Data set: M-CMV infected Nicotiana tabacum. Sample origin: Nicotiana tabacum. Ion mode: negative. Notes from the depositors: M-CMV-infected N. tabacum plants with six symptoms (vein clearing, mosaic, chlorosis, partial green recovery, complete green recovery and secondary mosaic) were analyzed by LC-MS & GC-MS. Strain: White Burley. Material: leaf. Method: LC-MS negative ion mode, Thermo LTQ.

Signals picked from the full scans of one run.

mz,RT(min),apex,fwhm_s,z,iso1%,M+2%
462.5,2.81,8.8e2,3,-,-,-
758.6,2.81,7.8e2,3,1,39,-
254.5,2.82,3.7e3,36,-,-,-
236.5,2.83,1.4e3,4,-,-,-
370.3,2.83,1.1e3,4,-,-,-
537.1,2.83,1.1e3,4,1,37,-
369.1,2.83,8.9e2,4,-,-,-
277.2,2.83,7.5e2,8,-,-,-
325.2,2.83,7.3e2,8,-,-,-
550.3,2.83,7.3e2,4,-,-,-
329.2,2.84,1.6e3,2,-,-,-
265.0,2.84,1.1e3,2,-,-,-
317.4,2.84,1.1e3,26,-,-,-
401.2,2.84,9.7e2,4,-,-,-
395.2,2.85,1.0e3,3,-,-,-
263.1,2.86,2.6e3,2,-,-,-
389.2,2.86,2.5e3,3,1,36,27
194.1,2.86,1.4e3,3,-,-,-
217.0,2.86,9.1e2,8,-,-,-
434.4,2.86,7.6e2,4,-,-,-
173.0,2.87,2.9e3,3,-,-,-
303.1,2.87,2.6e3,2,1,22,-
472.9,2.87,2.3e3,2,-,-,-
313.2,2.87,1.3e3,2,-,-,-
272.9,2.87,1.3e3,4,-,-,-
264.2,2.87,9.6e2,30,-,-,-
412.2,2.87,7.8e2,3,-,-,-
314.0,2.87,7.5e2,5,-,-,-
424.6,2.87,7.2e2,4,-,-,-
807.2,2.88,2.1e3,3,-,-,-
498.8,2.88,1.9e3,4,-,-,-
282.6,2.88,1.2e3,3,-,-,-
413.1,2.88,1.0e3,5,-,-,-
178.4,2.88,2.8e3,3,-,-,-
818.8,2.88,1.6e3,2,-,-,-
222.3,2.88,1.4e3,6,-,-,-
236.7,2.88,1.3e3,4,-,-,-
443.3,2.88,8.1e2,3,-,-,-
299.2,2.89,1.3e3,3,-,-,-
433.2,2.89,1.1e3,3,-,-,-
515.4,2.89,9.0e2,1,-,-,-
714.4,2.89,8.0e2,9,-,-,-
409.2,2.89,7.6e2,3,-,-,-
279.4,2.89,7.6e2,6,-,-,-
386.8,2.90,3.8e3,3,-,-,-
246.9,2.90,2.1e3,4,-,-,-
388.1,2.90,1.2e3,5,-,-,-
371.3,2.90,1.1e3,4,-,-,-
431.2,2.90,1.0e3,4,-,-,-
414.3,2.90,8.0e2,6,-,-,-
372.3,2.90,7.5e2,10,-,-,-
470.4,2.90,7.0e2,3,-,-,-
229.1,2.91,4.1e3,2,-,-,-
96.2,2.91,1.2e3,7,-,-,-
392.4,2.91,7.6e2,5,-,-,-
205.1,2.92,2.6e3,2,-,-,-
379.2,2.92,2.5e3,2,1,23,-
329.2,2.92,1.6e3,2,-,-,-
333.1,2.92,1.5e3,2,-,-,-
296.0,2.92,1.2e3,3,-,-,-
462.4,2.92,1.1e3,3,-,-,-
578.2,2.92,2.0e3,3,-,-,-
272.1,2.92,1.3e3,4,-,-,-
258.1,2.92,1.3e3,4,-,-,-
257.2,2.92,1.1e3,5,-,-,-
495.1,2.92,1.0e3,8,-,-,-
285.2,2.92,9.8e2,6,-,-,-
415.3,2.92,9.5e2,2,-,-,-
383.1,2.92,9.5e2,7,-,-,-
261.8,2.93,4.0e3,3,-,-,-
437.1,2.93,3.6e3,3,1,31,-
387.3,2.93,2.9e3,2,-,-,-
439.0,2.93,2.7e3,2,1,41,-
403.2,2.93,2.7e3,3,-,-,-
451.1,2.93,2.6e3,3,-,-,-
493.3,2.93,2.5e3,4,-,-,-
636.3,2.93,2.3e3,3,-,-,-
839.0,2.93,1.7e3,2,-,-,-
641.9,2.93,1.6e3,3,-,-,-
422.1,2.93,1.4e3,3,-,-,-
305.2,2.93,1.3e3,4,-,-,-
441.1,2.93,1.1e3,4,-,-,-
622.3,2.94,5.6e3,2,1,37,22
819.0,2.94,4.6e3,2,1,48,-
821.0,2.94,4.6e3,2,1,66,-
234.0,2.94,4.3e3,2,-,-,-
261.0,2.94,4.2e3,2,-,-,-
236.0,2.94,4.2e3,2,-,-,-
259.1,2.94,3.8e3,3,-,-,-
634.2,2.94,3.8e3,2,1,36,-
823.1,2.94,3.7e3,2,1,53,-
600.1,2.94,3.7e3,2,1,31,28
244.9,2.94,3.5e3,2,-,-,-
841.1,2.94,3.2e3,2,1,58,-
820.3,2.94,2.8e3,4,-,-,-
245.9,2.94,2.6e3,2,-,-,-
423.2,2.94,2.6e3,2,-,-,-
293.2,2.94,2.5e3,2,-,-,-
363.3,2.94,1.9e3,2,1,29,-
359.3,2.94,1.8e3,4,-,-,-
300.2,2.94,1.6e3,4,-,-,-
840.1,2.94,1.6e3,2,-,-,-
452.1,2.94,1.5e3,3,-,-,-
638.2,2.94,1.5e3,3,1,52,-
453.2,2.94,1.4e3,4,-,-,-
995.4,2.94,1.0e3,2,-,-,-
278.2,2.94,9.5e2,5,-,-,-
536.1,2.94,9.4e2,3,-,-,-
407.2,2.94,9.3e2,2,-,-,-
587.5,2.94,9.2e2,4,-,-,-
645.0,2.94,8.5e2,3,-,-,-
442.2,2.94,7.8e2,5,-,-,-
384.2,2.94,7.4e2,7,-,-,-
175.2,2.94,6.8e3,2,1,15,-
284.0,2.94,4.7e3,3,-,-,-
216.2,2.94,3.0e3,1,-,-,-
642.2,2.94,1.8e3,2,1,31,-
385.2,2.94,1.7e3,4,-,-,-
286.1,2.94,1.5e3,3,-,-,-
640.1,2.94,1.3e3,3,-,-,-
378.1,2.94,1.2e3,2,-,-,-
455.1,2.94,1.0e3,3,-,-,-
517.5,2.94,9.9e2,3,-,-,-
641.1,2.94,9.1e2,4,-,-,-
374.2,2.94,8.4e2,6,-,-,-
238.3,2.94,8.2e2,7,-,-,-
361.7,2.94,7.5e2,5,-,-,-
347.2,2.95,1.1e3,2,-,-,-
330.1,2.95,9.1e2,8,-,-,-
521.2,2.95,9.0e2,9,-,-,-
322.1,2.95,7.4e2,4,-,-,-
704.3,2.96,1.4e3,2,-,-,-
427.1,2.98,8.9e2,4,-,-,-
460.4,2.98,8.4e2,6,-,-,-
390.6,2.98,7.8e2,5,-,-,-
665.3,2.98,7.6e2,2,-,-,-
160.2,2.99,1.4e3,9,-,-,-
519.0,2.99,1.1e3,3,1,53,-
415.1,2.99,9.1e2,4,-,-,-
727.3,2.99,7.7e2,3,-,-,-
126.1,2.99,2.1e3,13,-,-,-
377.1,2.99,1.2e3,4,-,-,-
659.3,2.99,9.3e2,6,1,67,-
366.2,3.00,3.1e3,2,1,24,-
593.3,3.00,2.5e3,2,1,37,-
293.2,3.00,2.2e3,2,-,-,-
236.4,3.00,1.1e3,8,-,-,-
868.9,3.00,7.2e2,5,-,-,-
250.3,3.01,1.7e3,9,-,-,-
411.2,3.01,1.0e3,9,-,-,-
554.5,3.01,8.6e2,4,-,-,-
316.9,3.01,8.6e2,7,-,-,-
244.3,3.01,7.0e2,4,-,-,-
331.1,3.02,5.2e3,2,1,23,-
228.3,3.02,1.8e3,6,-,-,-
887.4,3.03,9.6e2,2,-,-,-
156.1,3.03,8.2e2,12,-,-,-
365.3,3.03,7.6e2,7,-,-,-
205.1,3.03,3.5e3,3,-,-,-
341.0,3.03,3.2e3,2,1,18,-
717.3,3.03,1.3e3,5,-,-,-
206.2,3.03,9.8e2,8,-,-,-
240.3,3.03,8.5e2,2,-,-,-
287.1,3.03,7.5e2,5,-,-,-
375.2,3.04,1.6e3,3,1,35,-
273.1,3.04,8.5e2,6,-,-,-
389.0,3.04,7.7e2,7,-,-,-
215.2,3.05,3.7e3,2,-,-,-
250.9,3.05,2.5e3,3,1,25,-
357.3,3.05,2.1e3,3,1,32,-
216.2,3.05,1.2e3,3,-,-,-
413.2,3.05,8.4e2,7,-,-,-
267.1,3.06,9.6e2,13,-,-,-
204.2,3.06,9.4e2,8,-,-,-
404.4,3.07,1.8e3,5,-,-,-
372.3,3.07,1.2e3,3,-,-,-
370.3,3.07,1.2e3,2,-,-,-
821.3,3.07,1.1e3,1,1,53,-
311.1,3.07,9.4e2,4,-,-,-
485.3,3.07,3.6e3,2,-,-,-
350.2,3.07,1.9e3,2,-,-,-
293.0,3.07,9.2e2,4,-,-,-
315.1,3.08,1.6e3,2,-,-,-
407.1,3.08,1.0e3,7,-,-,-
351.2,3.08,8.5e2,4,-,-,-
716.3,3.09,3.1e3,2,-,-,-
708.3,3.09,1.1e3,2,-,-,-
415.2,3.09,8.6e2,8,-,-,-
467.3,3.09,8.5e2,5,-,-,-
291.1,3.09,8.3e2,6,-,-,-
238.3,3.09,8.1e2,3,-,-,-
724.5,3.09,7.1e2,3,-,-,-
412.5,3.09,7.1e2,4,-,-,-
702.3,3.10,6.2e3,2,1,38,12
445.3,3.10,2.2e3,3,1,38,-
349.2,3.10,8.5e2,4,-,-,-
417.2,3.11,2.0e3,3,-,-,-
341.2,3.11,1.2e3,3,-,-,-
319.4,3.11,8.5e2,9,-,-,-
222.3,3.12,1.3e3,6,-,-,-
391.4,3.12,8.1e2,8,-,-,-
266.3,3.12,7.4e2,10,-,-,-
645.2,3.12,7.3e2,4,-,-,-
478.3,3.12,7.1e2,6,-,-,-
643.3,3.12,8.2e2,2,-,-,-
819.5,3.12,7.2e2,3,-,-,-
430.3,3.13,2.4e3,2,-,-,-
409.2,3.13,1.4e3,3,1,33,-
481.2,3.13,1.2e3,3,1,49,-
435.3,3.13,1.1e3,5,-,-,-
279.1,3.13,8.5e2,5,-,-,-
463.3,3.13,8.5e2,3,-,-,-
448.6,3.13,8.1e2,7,-,-,-
565.3,3.13,7.7e2,6,-,-,-
146.0,3.14,5.8e3,13,-,-,-
479.3,3.14,3.6e3,2,1,31,-
261.2,3.14,2.0e3,4,-,-,-
853.4,3.14,1.5e3,3,-,-,-
554.8,3.14,7.7e2,4,-,-,-
384.3,3.14,7.3e2,7,-,-,-
225.1,3.15,6.0e3,2,-,-,-
214.1,3.15,5.6e3,2,-,-,-
869.4,3.15,4.8e3,2,1,44,14
207.0,3.15,4.1e3,2,-,-,-
229.0,3.15,2.0e3,12,-,-,-
523.3,3.15,1.0e3,5,-,-,-
556.0,3.15,7.5e2,3,-,-,-
390.6,3.15,7.5e2,2,-,-,-
625.6,3.15,7.5e2,3,-,-,-
300.1,3.16,1.4e3,3,-,-,-
361.3,3.16,1.2e3,4,-,-,-
402.8,3.16,9.1e2,5,-,-,-
262.1,3.16,7.6e2,5,-,-,-
509.1,3.17,7.0e3,2,1,34,-
328.0,3.17,6.0e3,2,1,32,19
335.3,3.17,3.3e3,2,1,21,16
305.1,3.17,3.2e3,2,-,-,-
756.1,3.17,3.0e3,2,1,22,-
305.9,3.17,2.4e3,2,-,-,-
303.1,3.17,1.6e3,2,-,-,-
527.1,3.17,1.6e3,3,-,-,-
524.9,3.17,1.6e3,3,1,49,-
307.0,3.17,1.5e3,2,-,-,-
773.8,3.17,1.5e3,4,-,-,-
429.1,3.17,1.3e3,3,-,-,-
289.1,3.17,1.0e3,4,-,-,-
770.1,3.17,9.6e2,2,1,56,-
278.1,3.17,9.2e2,4,-,-,-
779.9,3.18,5.5e3,2,1,34,8
777.8,3.18,4.5e3,3,1,69,-
754.2,3.18,4.4e3,2,1,48,-
511.1,3.18,4.3e3,2,1,27,-
507.2,3.18,3.8e3,4,1,48,-
673.3,3.18,3.3e3,2,1,45,-
287.8,3.18,3.0e3,2,-,-,-
484.1,3.18,2.9e3,3,-,-,-
327.2,3.18,2.8e3,2,-,-,-
303.8,3.18,2.6e3,2,-,-,-
753.2,3.18,2.6e3,2,-,-,-
289.9,3.18,2.3e3,2,-,-,-
280.0,3.18,2.0e3,2,-,-,-
314.0,3.18,1.8e3,3,-,-,-
750.2,3.18,1.7e3,3,-,-,-
768.1,3.18,1.4e3,2,-,-,-
341.5,3.18,1.4e3,4,-,-,-
772.1,3.18,1.3e3,2,-,-,-
428.4,3.18,1.3e3,4,-,-,-
776.0,3.18,1.2e3,3,-,-,-
540.9,3.18,1.1e3,3,-,-,-
529.0,3.18,1.1e3,2,-,-,-
716.4,3.18,1.1e3,4,-,-,-
302.0,3.18,9.9e2,3,-,-,-
528.1,3.18,9.6e2,4,-,-,-
534.0,3.18,8.6e2,6,-,-,-
766.1,3.18,8.6e2,4,-,-,-
371.3,3.18,8.2e2,4,-,-,-
325.8,3.19,5.6e3,3,-,-,-
939.3,3.19,1.9e3,2,1,67,-
625.1,3.19,1.5e3,3,-,-,-
316.0,3.19,1.4e3,3,-,-,-
382.1,3.19,1.3e3,3,-,-,-
350.1,3.19,1.3e3,1,-,-,-
627.1,3.19,1.1e3,2,-,-,-
709.4,3.19,9.1e2,3,-,-,-
428.2,3.19,9.1e2,5,-,-,-
840.4,3.20,5.8e3,4,1,40,12
543.2,3.20,1.2e3,4,1,41,-
457.2,3.20,1.1e3,4,-,-,-
226.1,3.20,4.9e3,2,-,-,-
725.4,3.20,2.0e3,2,1,57,-
442.4,3.20,8.5e2,6,-,-,-
254.6,3.21,3.4e3,8,-,-,-
321.3,3.21,9.7e2,4,-,-,-
458.3,3.21,7.6e2,10,-,-,-
313.0,3.22,2.6e3,3,-,-,-
405.1,3.22,1.1e3,3,-,-,-
398.4,3.22,1.1e3,5,-,-,-
178.3,3.23,3.0e3,5,-,-,-
275.1,3.23,2.8e3,3,-,-,-
398.9,3.23,2.1e3,3,-,-,-
684.4,3.23,1.9e3,3,-,-,-
467.3,3.23,1.2e3,4,-,-,-
765.1,3.23,1.1e3,4,-,-,-
597.3,3.23,9.2e2,3,-,-,-
416.3,3.24,9.3e2,4,-,-,-
598.2,3.25,4.2e3,2,1,28,18
657.4,3.25,2.5e3,3,-,-,-
557.2,3.25,2.2e3,4,1,38,-
720.4,3.25,1.9e3,2,1,55,-
348.6,3.25,1.8e3,3,-,-,-
571.2,3.25,1.3e3,7,-,-,-
742.3,3.25,1.2e3,2,-,-,-
573.3,3.25,9.7e2,4,-,-,-
349.3,3.25,9.3e2,2,-,-,-
156.1,3.25,8.7e2,18,-,-,-
413.1,3.25,3.6e3,2,1,33,-
315.1,3.25,2.3e3,2,-,-,-
596.2,3.25,1.4e3,5,-,-,-
693.4,3.25,7.7e2,4,-,-,-
574.3,3.25,7.1e2,5,-,-,-
871.5,3.26,1.2e3,4,1,38,-
730.5,3.26,7.2e2,5,-,-,-
595.2,3.26,7.2e2,14,-,-,-
731.1,3.27,5.6e3,2,1,38,11
451.2,3.27,1.9e3,3,-,-,-
447.5,3.27,1.1e3,3,1,46,-
670.2,3.27,8.8e2,3,-,-,-
96.1,3.27,8.7e2,12,-,-,-
381.2,3.28,5.1e3,2,1,35,16
342.3,3.28,1.2e3,3,-,-,-
671.5,3.28,9.7e2,3,-,-,-
373.2,3.28,8.9e2,11,-,-,-
579.2,3.28,8.5e2,3,1,54,-
347.2,3.28,7.5e2,6,-,-,-
821.3,3.29,1.8e3,1,1,27,-
228.2,3.29,1.4e3,4,-,-,-
390.2,3.29,7.3e2,4,-,-,-
907.3,3.29,8.7e2,3,-,-,-
871.0,3.29,7.6e2,3,-,-,-
475.3,3.30,1.6e3,1,-,-,-
237.0,3.30,1.2e3,4,-,-,-
247.0,3.30,1.0e3,23,-,-,-
453.2,3.30,8.0e2,14,-,-,-
174.1,3.30,7.1e2,25,-,-,-
518.7,3.31,2.0e3,3,1,36,-
209.1,3.31,1.2e3,4,-,-,-
519.3,3.31,1.2e3,4,-,-,-
425.3,3.31,1.1e3,3,1,40,-
612.6,3.31,7.1e2,3,-,-,-
381.2,3.32,4.6e3,2,-,-,-
521.1,3.32,3.5e3,2,1,31,-
317.2,3.32,1.8e3,4,-,-,-
208.1,3.33,2.3e3,3,-,-,-
681.0,3.33,2.2e3,2,-,-,-
429.2,3.33,1.6e3,4,-,-,-
430.4,3.33,8.3e2,4,-,-,-
837.4,3.34,6.3e3,2,1,47,-
111.1,3.34,2.1e3,11,-,-,-
820.7,3.34,1.4e3,3,-,-,-
711.1,3.34,9.4e2,5,-,-,-
379.3,3.34,8.9e2,4,-,-,-
717.4,3.34,7.7e2,2,-,-,-
415.2,3.35,2.5e3,2,-,-,-
686.4,3.35,1.1e3,7,-,-,-
254.4,3.36,2.9e3,34,-,-,-
441.4,3.36,1.5e3,2,-,-,-
700.3,3.36,1.2e3,4,1,49,-
476.4,3.36,8.3e2,3,-,-,-
477.4,3.36,7.4e2,7,-,-,-
577.1,3.36,7.2e2,3,-,-,-
208.1,3.38,7.2e3,2,-,-,-
249.1,3.38,3.2e3,3,-,-,-
521.0,3.38,3.1e3,2,-,-,-
341.2,3.38,1.6e3,3,-,-,-
252.8,3.38,1.1e3,3,-,-,-
278.2,3.38,7.2e2,12,-,-,-
197.0,3.38,3.5e3,3,-,-,-
295.3,3.38,1.5e3,3,-,-,-
439.3,3.38,1.3e3,5,-,-,-
501.2,3.38,7.7e2,2,-,-,-
385.1,3.38,7.5e2,3,-,-,-
448.7,3.38,7.5e2,5,-,-,-
170.1,3.39,2.6e3,8,-,-,-
447.4,3.39,1.9e3,2,-,-,-
279.2,3.39,1.5e3,4,-,-,-
559.4,3.39,1.4e3,3,1,45,-
265.1,3.39,9.1e2,13,-,-,-
437.2,3.39,7.1e2,5,-,-,-
431.0,3.40,4.1e3,2,1,34,-
223.0,3.40,3.5e3,3,-,-,-
284.4,3.40,2.1e3,7,-,-,-
291.0,3.40,8.0e2,9,-,-,-
381.2,3.41,1.6e3,2,-,-,-
825.4,3.41,8.8e2,7,-,-,-
240.1,3.42,2.1e3,3,-,-,-
106.3,3.42,2.0e3,4,-,-,-
368.3,3.42,8.1e2,11,-,-,-
606.5,3.42,7.2e2,3,-,-,-
267.0,3.43,1.3e3,11,-,-,-
345.2,3.43,1.1e3,5,-,-,-
